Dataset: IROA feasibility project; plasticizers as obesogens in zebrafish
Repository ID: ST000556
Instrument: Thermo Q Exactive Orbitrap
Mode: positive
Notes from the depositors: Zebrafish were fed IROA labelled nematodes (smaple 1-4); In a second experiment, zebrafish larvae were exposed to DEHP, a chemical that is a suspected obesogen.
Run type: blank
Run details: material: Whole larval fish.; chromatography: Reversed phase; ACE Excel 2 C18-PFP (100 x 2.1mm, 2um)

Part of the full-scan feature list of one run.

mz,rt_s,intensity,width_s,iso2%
84.058,974,5.0e4,2,-
434.465,975,4.9e4,4,-
281.247,975,3.6e4,4,-
85.076,976,1.1e5,1,-
702.216,976,4.2e4,7,-
84.057,976,5.1e4,1,-
74.060,978,1.5e5,12,-
84.058,979,5.0e4,8,-
83.040,981,3.5e4,10,-
446.339,982,6.4e4,22,-
433.991,982,5.6e4,2,-
88.076,982,1.5e5,2,-
85.076,982,1.3e5,2,-
462.360,983,2.6e5,24,-
445.334,983,2.0e5,23,-
468.320,983,1.2e5,24,-
88.076,984,1.4e5,1,-
85.076,985,1.3e5,1,-
342.298,985,5.3e4,105,-
433.991,985,5.2e4,2,-
83.040,986,3.5e4,6,-
84.058,986,4.9e4,3,-
85.076,987,2.1e5,1,-
88.076,987,1.5e5,3,-
405.262,987,3.9e4,6,-
123.080,987,3.6e4,1,-
113.071,987,3.5e4,1,-
99.531,988,9.8e4,45,-
85.076,989,8.3e4,1,-
179.070,989,5.5e4,3,-
434.467,989,4.9e4,1,-
84.057,993,4.4e4,2,-
211.133,995,3.8e4,67,-
369.350,996,2.0e5,121,-
84.058,996,5.3e4,2,-
87.056,996,5.0e4,2,-
434.467,998,3.7e4,2,-
436.340,998,9.3e4,6,-
85.076,998,8.8e4,1,-
71.086,998,6.5e4,7,-
